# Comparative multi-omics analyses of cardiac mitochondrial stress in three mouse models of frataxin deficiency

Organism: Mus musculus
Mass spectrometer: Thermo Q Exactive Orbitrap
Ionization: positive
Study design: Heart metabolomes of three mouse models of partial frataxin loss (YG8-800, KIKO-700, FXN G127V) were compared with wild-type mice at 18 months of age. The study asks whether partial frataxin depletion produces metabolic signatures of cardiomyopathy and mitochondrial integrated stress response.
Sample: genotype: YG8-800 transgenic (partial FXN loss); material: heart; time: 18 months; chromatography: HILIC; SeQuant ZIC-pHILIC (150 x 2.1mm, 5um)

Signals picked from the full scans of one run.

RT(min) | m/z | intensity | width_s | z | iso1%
0.32 | 81.045 | 1.8e6 | 27 | - | -
0.57 | 171.149 | 1.2e6 | 5 | - | -
0.61 | 81.045 | 1.8e6 | 7 | - | -
0.66 | 114.091 | 1.2e6 | 60 | - | -
0.68 | 83.060 | 2.7e6 | 8 | - | -
0.79 | 171.149 | 1.2e6 | 8 | - | -
0.79 | 125.071 | 4.5e5 | 13 | - | -
0.88 | 171.149 | 1.1e6 | 12 | - | -
1.04 | 83.060 | 2.5e6 | 7 | - | -
1.04 | 81.045 | 1.7e6 | 8 | - | -
1.15 | 171.149 | 1.1e6 | 17 | - | -
1.37 | 171.149 | 1.1e6 | 11 | - | -
1.37 | 130.159 | 7.5e5 | 54 | - | -
1.51 | 83.060 | 2.5e6 | 7 | - | -
1.62 | 74.096 | 8.2e5 | 28 | 1 | 6
1.66 | 171.149 | 1.1e6 | 17 | - | -
1.84 | 393.285 | 7.8e6 | 12 | 1 | 23
1.84 | 376.258 | 2.8e6 | 12 | 1 | 22
1.84 | 434.312 | 5.9e5 | 11 | 1 | 24
1.93 | 485.358 | 5.9e5 | 16 | 1 | 28
1.93 | 243.182 | 5.1e5 | 10 | 2 | 30
1.95 | 404.206 | 4.5e5 | 11 | 1 | 25
2.00 | 166.041 | 1.1e6 | 4 | - | -
2.00 | 316.211 | 8.9e5 | 12 | 1 | 14
2.02 | 288.252 | 9.7e5 | 12 | 1 | 18
2.02 | 127.012 | 4.7e5 | 4 | - | -
2.04 | 613.350 | 7.7e5 | 13 | 1 | 40
2.04 | 650.395 | 4.7e5 | 12 | 2 | 59
2.04 | 309.226 | 4.6e5 | 10 | - | -
2.06 | 606.369 | 5.0e5 | 17 | 2 | 69
2.08 | 239.089 | 5.8e5 | 12 | - | -
2.08 | 628.382 | 5.4e5 | 12 | 2 | 60
2.08 | 584.356 | 4.5e5 | 16 | 2 | 71
2.10 | 83.060 | 7.3e6 | 20 | - | -
2.10 | 81.045 | 2.0e6 | 12 | - | -
2.10 | 114.066 | 6.6e5 | 112 | - | -
2.10 | 217.107 | 5.0e5 | 10 | 1 | 15
2.11 | 238.099 | 3.3e8 | 13 | 1 | 14
2.11 | 251.185 | 2.9e6 | 10 | 1 | 16
2.11 | 220.088 | 2.6e6 | 13 | 1 | 17
2.11 | 239.097 | 1.3e6 | 13 | - | -
2.11 | 163.133 | 9.3e5 | 157 | - | -
2.11 | 240.086 | 7.0e5 | 12 | - | -
2.11 | 165.010 | 5.0e5 | 14 | - | -
2.11 | 273.167 | 4.1e5 | 7 | - | -
2.13 | 125.015 | 5.0e6 | 14 | 1 | 7
2.13 | 168.039 | 1.5e6 | 18 | - | -
2.13 | 171.149 | 1.2e6 | 24 | - | -
2.13 | 235.090 | 1.1e6 | 12 | 1 | 12
2.13 | 95.060 | 7.6e5 | 12 | - | -
2.13 | 240.083 | 6.8e5 | 12 | - | -
2.13 | 167.045 | 4.8e5 | 18 | - | -
2.15 | 179.062 | 3.2e6 | 17 | 1 | 12
2.15 | 238.109 | 1.5e6 | 14 | - | -
2.15 | 238.115 | 9.0e5 | 12 | - | -
2.15 | 604.353 | 6.3e5 | 13 | 1 | 26
2.15 | 564.358 | 5.5e5 | 13 | 1 | 31
2.15 | 648.379 | 5.4e5 | 14 | 1 | 36
2.15 | 163.031 | 4.9e5 | 16 | - | -
2.15 | 241.093 | 4.9e5 | 13 | - | -
2.17 | 295.226 | 1.5e6 | 21 | 1 | 23
2.17 | 416.227 | 1.2e6 | 13 | 1 | 22
2.17 | 560.327 | 5.8e5 | 12 | - | -
2.19 | 207.057 | 1.0e7 | 17 | 1 | 12
2.19 | 166.042 | 4.8e6 | 19 | - | -
2.19 | 114.091 | 1.2e6 | 56 | - | -
2.19 | 520.332 | 8.1e5 | 13 | 1 | 32
2.22 | 330.263 | 8.3e5 | 15 | 1 | 24
2.24 | 224.083 | 4.0e7 | 12 | 1 | 13
2.24 | 476.306 | 1.4e6 | 12 | 1 | 23
2.24 | 277.216 | 5.4e5 | 22 | 1 | 22
2.26 | 335.218 | 1.2e6 | 13 | 1 | 19
2.26 | 516.301 | 5.4e5 | 11 | 1 | 24
2.28 | 432.279 | 2.3e6 | 11 | 1 | 22
2.30 | 388.253 | 3.2e6 | 9 | 1 | 17
2.30 | 193.143 | 1.1e6 | 7 | 1 | 10
2.32 | 254.094 | 2.7e6 | 20 | 1 | 14
2.34 | 83.060 | 5.4e6 | 5 | - | -
2.36 | 344.227 | 3.1e6 | 10 | 1 | 15
2.38 | 327.200 | 4.2e5 | 10 | 1 | 14
2.42 | 300.201 | 3.1e6 | 9 | 1 | 13
2.42 | 283.174 | 1.3e6 | 9 | 1 | 14
2.53 | 239.148 | 2.5e6 | 8 | 1 | 10
2.53 | 256.175 | 1.8e6 | 8 | 1 | 12
2.53 | 261.130 | 5.1e5 | 9 | 1 | 8
2.55 | 192.159 | 2.4e6 | 12 | 1 | 10
2.57 | 100.075 | 4.8e5 | 12 | - | -
2.59 | 83.060 | 5.0e6 | 12 | - | -
2.59 | 240.078 | 2.3e6 | 13 | 1 | 13
2.62 | 221.110 | 5.4e7 | 19 | 1 | 12
2.62 | 95.060 | 6.7e5 | 27 | - | -
2.62 | 174.149 | 5.0e5 | 13 | 1 | 10
2.66 | 114.091 | 2.6e6 | 13 | 1 | 6
2.66 | 230.084 | 5.7e5 | 9 | 1 | 12
2.68 | 195.122 | 5.7e6 | 8 | 1 | 8
2.68 | 212.149 | 9.5e5 | 8 | 1 | 10
2.68 | 124.076 | 4.3e5 | 9 | 1 | 8
2.70 | 217.104 | 1.3e6 | 8 | 1 | 7
2.72 | 81.045 | 1.9e6 | 21 | - | -
2.74 | 83.060 | 4.8e6 | 22 | - | -
2.74 | 138.091 | 1.2e6 | 9 | 1 | 8
2.77 | 198.052 | 7.3e6 | 8 | 1 | 5
2.77 | 181.026 | 6.1e6 | 8 | 1 | 5
2.77 | 222.052 | 5.9e6 | 8 | 1 | 7
2.77 | 239.079 | 2.2e6 | 9 | - | -
2.77 | 244.034 | 1.0e6 | 8 | 1 | 8
2.77 | 316.248 | 7.6e5 | 15 | 1 | 18
2.77 | 203.008 | 7.6e5 | 8 | 1 | 6
2.81 | 357.103 | 6.8e5 | 14 | 1 | 19
2.83 | 314.232 | 6.1e5 | 13 | 1 | 19
2.89 | 360.201 | 2.2e6 | 8 | 1 | 20
2.92 | 151.096 | 4.5e6 | 5 | 1 | 6
2.92 | 168.123 | 1.5e6 | 5 | 1 | 6
2.92 | 173.078 | 1.1e6 | 5 | 1 | 7
2.92 | 348.274 | 1.1e6 | 8 | 1 | 20
2.94 | 288.216 | 3.9e6 | 6 | 1 | 15
2.94 | 244.190 | 1.9e6 | 5 | 1 | 14
2.94 | 226.180 | 1.2e6 | 5 | 1 | 13
2.94 | 245.186 | 9.2e5 | 6 | 1 | 12
2.94 | 266.172 | 8.2e5 | 5 | - | -
2.94 | 330.263 | 4.9e5 | 6 | 1 | 16
2.96 | 124.087 | 1.8e6 | 7 | 1 | 6
2.96 | 350.163 | 5.4e5 | 5 | 1 | 17
2.96 | 286.201 | 5.1e5 | 7 | 1 | 17
2.96 | 155.118 | 5.1e5 | 7 | 1 | 7
2.98 | 247.166 | 2.6e6 | 8 | 1 | 12
2.98 | 332.242 | 8.1e5 | 7 | 1 | 18
2.98 | 422.256 | 5.0e5 | 8 | 1 | 22
3.07 | 298.096 | 7.1e5 | 24 | 1 | 13
3.07 | 125.071 | 4.6e5 | 58 | 1 | 7
3.27 | 83.060 | 2.9e6 | 5 | - | -
3.29 | 260.185 | 2.4e6 | 26 | 1 | 14
3.40 | 171.149 | 1.1e6 | 48 | - | -
3.42 | 123.055 | 1.7e7 | 20 | 1 | 7
3.42 | 83.060 | 3.2e6 | 27 | - | -
3.44 | 81.045 | 1.8e6 | 7 | - | -
3.44 | 130.159 | 7.5e5 | 104 | - | -
3.47 | 202.180 | 5.8e6 | 27 | 1 | 12
3.49 | 302.196 | 1.2e6 | 59 | 1 | 16
3.65 | 81.045 | 1.8e6 | 14 | - | -
3.69 | 96.044 | 7.2e5 | 16 | 1 | 6
4.05 | 83.060 | 2.6e6 | 7 | - | -
4.05 | 171.149 | 9.6e5 | 8 | - | -
4.05 | 114.066 | 4.4e5 | 57 | - | -
4.07 | 163.133 | 5.8e5 | 39 | - | -
4.23 | 81.045 | 1.8e6 | 58 | - | -
4.23 | 95.060 | 6.9e5 | 153 | - | -
4.25 | 83.060 | 2.8e6 | 51 | - | -
4.25 | 130.159 | 7.4e5 | 23 | - | -
4.34 | 171.149 | 9.6e5 | 8 | - | -
4.34 | 208.169 | 4.8e5 | 24 | 1 | 14
4.50 | 171.149 | 9.8e5 | 9 | - | -
4.50 | 144.982 | 7.0e5 | 11 | 1 | 5
4.59 | 247.166 | 9.9e5 | 161 | - | -
4.61 | 246.170 | 8.6e5 | 27 | 1 | 13
4.66 | 171.149 | 9.6e5 | 11 | - | -
4.68 | 130.159 | 2.9e6 | 19 | 1 | 0
4.70 | 81.045 | 1.8e6 | 5 | - | -
4.73 | 83.060 | 2.7e6 | 11 | - | -
4.73 | 212.058 | 7.4e5 | 14 | 1 | 6
4.82 | 171.149 | 9.4e5 | 7 | - | -
4.93 | 150.112 | 1.6e6 | 7 | 1 | 6
4.97 | 257.099 | 1.2e6 | 17 | 1 | 10
4.97 | 217.107 | 6.6e5 | 17 | 1 | 11
4.97 | 252.144 | 6.4e5 | 17 | 1 | 11
4.97 | 235.117 | 6.3e5 | 17 | 1 | 10
5.04 | 171.149 | 1.0e6 | 39 | - | -
5.15 | 81.045 | 1.8e6 | 18 | - | -
5.19 | 83.060 | 4.3e6 | 6 | - | -
5.19 | 114.091 | 9.2e5 | 54 | - | -
5.22 | 232.154 | 3.7e7 | 17 | 1 | 12
5.26 | 83.060 | 4.8e6 | 10 | - | -
5.32 | 269.101 | 4.5e5 | 15 | - | -
5.34 | 268.103 | 3.4e7 | 15 | 1 | 11
5.36 | 83.060 | 4.2e6 | 8 | - | -
5.41 | 114.091 | 9.1e5 | 31 | - | -
5.45 | 81.045 | 1.6e6 | 11 | - | -
5.47 | 136.062 | 1.0e7 | 14 | 1 | 6
5.47 | 180.138 | 1.9e6 | 22 | 1 | 11
5.47 | 236.164 | 1.2e6 | 24 | 1 | 15
5.47 | 95.060 | 5.9e5 | 24 | - | -
5.47 | 230.139 | 4.7e5 | 17 | 1 | 13
5.63 | 81.045 | 1.6e6 | 13 | - | -
5.65 | 171.149 | 1.0e6 | 15 | - | -
5.72 | 172.119 | 7.9e5 | 11 | 1 | 7
5.74 | 114.066 | 2.8e7 | 11 | 1 | 0
5.74 | 227.125 | 2.9e6 | 9 | 1 | 9
5.74 | 136.048 | 1.8e6 | 12 | 1 | 4
5.74 | 115.069 | 1.3e6 | 9 | 1 | 2
5.76 | 146.117 | 3.2e6 | 7 | - | -
5.83 | 165.051 | 6.7e5 | 72 | - | -
5.90 | 146.117 | 6.6e6 | 13 | 1 | 0
5.90 | 130.159 | 7.4e5 | 21 | - | -
5.90 | 147.121 | 5.2e5 | 13 | 1 | 3
5.99 | 218.138 | 7.4e6 | 13 | 1 | 11
5.99 | 83.060 | 3.9e6 | 9 | - | -
6.03 | 127.123 | 6.0e5 | 14 | 1 | 8
6.11 | 241.154 | 4.2e6 | 14 | 1 | 13
6.18 | 230.152 | 8.3e5 | 15 | - | -
6.20 | 229.154 | 1.2e8 | 15 | 1 | 12
